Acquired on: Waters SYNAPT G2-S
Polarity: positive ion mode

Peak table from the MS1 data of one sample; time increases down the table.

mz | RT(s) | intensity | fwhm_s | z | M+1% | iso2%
253.157 | 177 | 4.6e2 | 17 | - | - | -
268.154 | 177 | 4.0e2 | 9 | - | - | -
224.128 | 178 | 1.4e3 | 26 | - | - | -
124.024 | 178 | 1.2e3 | 42 | - | - | -
252.133 | 178 | 9.2e2 | 21 | - | - | -
187.107 | 178 | 6.8e2 | 11 | - | - | -
341.179 | 178 | 6.7e2 | 25 | - | - | -
222.075 | 178 | 6.6e2 | 8 | - | - | -
230.102 | 178 | 6.2e2 | 23 | - | - | -
202.069 | 178 | 5.7e2 | 17 | - | - | -
163.087 | 178 | 5.0e2 | 24 | - | - | -
685.202 | 178 | 4.8e2 | 34 | - | - | -
342.187 | 178 | 4.2e2 | 13 | - | - | -
179.106 | 178 | 4.2e2 | 29 | - | - | -
238.144 | 180 | 1.1e3 | 14 | - | - | -
329.151 | 180 | 7.3e2 | 21 | - | - | -
296.196 | 180 | 4.5e2 | 6 | - | - | -
189.051 | 180 | 4.3e2 | 11 | - | - | -
257.154 | 180 | 4.1e2 | 10 | - | - | -
199.063 | 181 | 1.3e3 | 17 | - | - | -
149.060 | 181 | 1.2e3 | 29 | - | - | -
244.098 | 181 | 1.1e3 | 14 | - | - | -
491.117 | 181 | 9.3e2 | 8 | - | - | -
319.173 | 181 | 7.9e2 | 8 | - | - | -
241.119 | 181 | 6.6e2 | 27 | - | - | -
125.024 | 181 | 4.9e2 | 48 | - | - | -
218.093 | 181 | 4.9e2 | 5 | - | - | -
219.075 | 181 | 4.7e2 | 9 | - | - | -
282.097 | 181 | 4.5e2 | 20 | - | - | -
281.079 | 181 | 4.0e2 | 13 | - | - | -
146.117 | 182 | 1.5e3 | 10 | - | - | -
190.050 | 182 | 1.5e3 | 11 | - | - | -
305.159 | 182 | 7.7e2 | 11 | - | - | -
758.219 | 182 | 7.3e2 | 19 | - | - | -
264.053 | 182 | 5.1e2 | 12 | - | - | -
194.103 | 183 | 1.3e3 | 28 | - | - | -
167.081 | 183 | 1.2e3 | 20 | - | - | -
151.039 | 183 | 1.1e3 | 16 | - | - | -
205.083 | 183 | 6.0e2 | 20 | - | - | -
434.236 | 183 | 5.8e2 | 5 | - | - | -
326.146 | 183 | 5.1e2 | 20 | - | - | -
439.191 | 183 | 4.2e2 | 7 | - | - | -
132.045 | 184 | 2.1e3 | 12 | - | - | -
197.117 | 184 | 1.1e3 | 11 | - | - | -
292.165 | 184 | 8.9e2 | 5 | - | - | -
233.092 | 184 | 8.0e2 | 15 | - | - | -
191.106 | 184 | 7.8e2 | 29 | - | - | -
245.151 | 184 | 6.6e2 | 22 | - | - | -
272.111 | 184 | 5.5e2 | 21 | - | - | -
279.093 | 184 | 5.1e2 | 23 | - | - | -
339.158 | 184 | 4.9e2 | 17 | - | - | -
182.117 | 185 | 1.9e3 | 6 | 1 | 21 | -
175.148 | 185 | 1.9e3 | 8 | 1 | 19 | -
310.211 | 185 | 1.3e3 | 14 | - | - | -
244.118 | 185 | 1.3e3 | 29 | - | - | -
216.123 | 185 | 6.3e2 | 25 | - | - | -
257.105 | 185 | 4.1e2 | 17 | - | - | -
183.076 | 185 | 4.0e2 | 22 | - | - | -
162.055 | 186 | 2.1e3 | 10 | - | - | -
213.087 | 186 | 1.0e3 | 13 | - | - | -
158.428 | 186 | 5.2e2 | 8 | - | - | -
287.090 | 186 | 4.9e2 | 11 | - | - | -
234.133 | 186 | 4.7e2 | 21 | - | - | -
164.070 | 186 | 4.1e2 | 18 | - | - | -
278.113 | 186 | 4.0e2 | 9 | - | - | -
229.154 | 187 | 1.8e3 | 31 | - | - | -
165.066 | 187 | 1.7e3 | 12 | - | - | -
290.150 | 187 | 1.3e3 | 19 | - | - | -
124.076 | 187 | 6.4e2 | 7 | - | - | -
274.164 | 187 | 6.3e2 | 12 | - | - | -
160.096 | 187 | 6.0e2 | 10 | - | - | -
179.053 | 187 | 5.2e2 | 13 | - | - | -
167.046 | 187 | 5.1e2 | 12 | - | - | -
281.114 | 187 | 4.8e2 | 19 | - | - | -
290.148 | 188 | 1.5e3 | 11 | - | - | -
382.243 | 188 | 1.4e3 | 7 | 1 | 37 | -
235.066 | 188 | 6.9e2 | 19 | - | - | -
112.050 | 188 | 5.0e2 | 16 | - | - | -
148.040 | 188 | 4.0e2 | 16 | - | - | -
343.148 | 189 | 9.9e2 | 11 | - | - | -
507.112 | 189 | 5.5e2 | 11 | - | - | -
285.144 | 190 | 1.9e3 | 27 | 1 | 20 | -
191.045 | 190 | 1.8e3 | 11 | - | - | -
285.123 | 190 | 1.5e3 | 12 | - | - | -
177.164 | 190 | 1.5e3 | 10 | 1 | 22 | -
179.045 | 190 | 8.1e2 | 14 | - | - | -
325.138 | 190 | 7.2e2 | 12 | - | - | -
158.442 | 190 | 5.8e2 | 8 | - | - | -
158.409 | 190 | 5.3e2 | 14 | - | - | -
245.076 | 190 | 4.6e2 | 10 | - | - | -
239.175 | 190 | 4.6e2 | 6 | - | - | -
256.103 | 191 | 2.2e3 | 16 | - | - | -
140.107 | 191 | 1.3e3 | 25 | - | - | -
245.093 | 191 | 1.1e3 | 6 | - | - | -
155.045 | 191 | 9.6e2 | 16 | - | - | -
128.107 | 191 | 6.4e2 | 26 | - | - | -
259.094 | 191 | 4.4e2 | 11 | - | - | -
225.098 | 191 | 4.3e2 | 9 | - | - | -
196.073 | 192 | 1.3e3 | 16 | - | - | -
267.135 | 192 | 9.5e2 | 11 | - | - | -
302.149 | 192 | 7.5e2 | 14 | - | - | -
158.401 | 192 | 6.4e2 | 5 | - | - | -
158.450 | 192 | 4.8e2 | 15 | - | - | -
227.090 | 192 | 4.3e2 | 22 | - | - | -
267.058 | 193 | 9.5e2 | 11 | - | - | -
167.070 | 193 | 9.5e2 | 18 | - | - | -
125.034 | 193 | 6.4e2 | 15 | - | - | -
324.228 | 193 | 6.2e2 | 13 | - | - | -
290.159 | 193 | 5.8e2 | 12 | - | - | -
423.159 | 193 | 5.3e2 | 11 | - | - | -
158.432 | 193 | 4.9e2 | 11 | - | - | -
209.080 | 193 | 4.0e2 | 48 | - | - | -
327.066 | 194 | 8.6e2 | 14 | - | - | -
341.179 | 194 | 8.2e2 | 7 | - | - | -
379.134 | 194 | 7.2e2 | 7 | - | - | -
335.108 | 194 | 6.8e2 | 6 | - | - | -
240.268 | 194 | 5.8e2 | 45 | - | - | -
423.163 | 194 | 5.8e2 | 11 | - | - | -
385.206 | 194 | 5.7e2 | 6 | - | - | -
144.065 | 194 | 5.6e2 | 10 | - | - | -
297.154 | 194 | 5.5e2 | 11 | - | - | -
319.136 | 196 | 1.2e3 | 6 | - | - | -
154.061 | 196 | 7.5e2 | 7 | - | - | -
363.164 | 196 | 5.2e2 | 8 | - | - | -
184.063 | 196 | 4.1e2 | 8 | - | - | -
399.124 | 197 | 6.1e2 | 7 | - | - | -
166.051 | 197 | 5.9e2 | 21 | - | - | -
158.421 | 197 | 4.1e2 | 23 | - | - | -
221.092 | 198 | 1.8e3 | 9 | 1 | 25 | -
503.117 | 198 | 1.3e3 | 8 | 1 | 43 | -
217.097 | 198 | 1.3e3 | 10 | - | - | -
158.060 | 198 | 1.1e3 | 10 | - | - | -
103.054 | 198 | 1.0e3 | 11 | - | - | -
158.417 | 198 | 4.8e2 | 11 | - | - | -
113.060 | 198 | 4.6e2 | 24 | - | - | -
346.222 | 198 | 4.2e2 | 35 | - | - | -
382.148 | 199 | 2.2e3 | 11 | 1 | 25 | -
175.087 | 199 | 2.1e3 | 9 | 1 | 21 | -
256.048 | 199 | 1.9e3 | 13 | - | - | -
186.076 | 199 | 1.2e3 | 14 | - | - | -
206.118 | 199 | 8.9e2 | 6 | - | - | -
445.073 | 199 | 4.6e2 | 5 | - | - | -
294.057 | 200 | 2.3e3 | 10 | 1 | 18 | -
238.093 | 200 | 2.2e3 | 9 | - | - | -
182.058 | 200 | 1.0e3 | 12 | - | - | -
244.079 | 200 | 8.2e2 | 13 | - | - | -
188.092 | 200 | 7.3e2 | 17 | - | - | -
244.154 | 200 | 7.2e2 | 12 | - | - | -
176.070 | 200 | 7.1e2 | 15 | - | - | -
294.144 | 200 | 6.1e2 | 6 | - | - | -
797.464 | 200 | 6.0e2 | 4 | - | - | -
246.053 | 200 | 5.5e2 | 11 | - | - | -
299.055 | 201 | 1.6e3 | 10 | - | - | -
220.083 | 201 | 1.2e3 | 7 | - | - | -
332.134 | 201 | 1.2e3 | 14 | - | - | -
226.092 | 201 | 6.4e2 | 7 | - | - | -
275.196 | 201 | 5.5e2 | 8 | - | - | -
306.146 | 201 | 4.9e2 | 12 | - | - | -
223.020 | 201 | 4.4e2 | 8 | - | - | -
285.146 | 202 | 8.5e2 | 16 | - | - | -
505.096 | 202 | 6.6e2 | 9 | - | - | -
229.064 | 202 | 5.5e2 | 7 | - | - | -
399.104 | 202 | 5.0e2 | 10 | - | - | -
351.136 | 202 | 4.8e2 | 8 | - | - | -
134.060 | 203 | 1.3e3 | 8 | - | - | -
184.108 | 203 | 1.1e3 | 6 | - | - | -
140.071 | 203 | 9.9e2 | 10 | - | - | -
215.048 | 203 | 8.2e2 | 6 | - | - | -
226.118 | 203 | 7.8e2 | 9 | - | - | -
144.045 | 203 | 7.8e2 | 9 | - | - | -
199.076 | 203 | 4.9e2 | 8 | - | - | -
299.127 | 203 | 4.5e2 | 10 | - | - | -
267.136 | 204 | 2.0e3 | 10 | - | - | -
154.086 | 204 | 1.9e3 | 10 | - | - | -
380.132 | 204 | 1.5e3 | 8 | - | - | -
198.075 | 204 | 1.1e3 | 10 | - | - | -
275.090 | 204 | 1.0e3 | 7 | - | - | -
168.065 | 204 | 9.3e2 | 11 | - | - | -
136.039 | 204 | 8.8e2 | 9 | - | - | -
242.100 | 204 | 7.5e2 | 7 | - | - | -
516.116 | 204 | 6.4e2 | 7 | - | - | -
116.016 | 204 | 5.7e2 | 10 | - | - | -
144.420 | 204 | 5.4e2 | 13 | - | - | -
244.129 | 204 | 5.2e2 | 8 | - | - | -
293.110 | 204 | 5.1e2 | 5 | - | - | -
195.076 | 204 | 4.3e2 | 10 | - | - | -
296.160 | 204 | 4.1e2 | 11 | - | - | -
265.120 | 205 | 1.7e3 | 9 | - | - | -
417.116 | 205 | 1.7e3 | 9 | 1 | 25 | -
210.113 | 205 | 1.7e3 | 7 | - | - | -
162.022 | 205 | 1.7e3 | 9 | - | - | -
259.095 | 205 | 1.4e3 | 12 | - | - | -
207.138 | 205 | 1.4e3 | 10 | - | - | -
144.066 | 205 | 1.2e3 | 14 | - | - | -
286.077 | 205 | 1.1e3 | 6 | - | - | -
128.070 | 205 | 1.0e3 | 13 | - | - | -
191.143 | 205 | 9.5e2 | 8 | - | - | -
209.153 | 205 | 9.3e2 | 12 | - | - | -
119.086 | 205 | 9.3e2 | 9 | - | - | -
114.066 | 205 | 8.8e2 | 30 | - | - | -
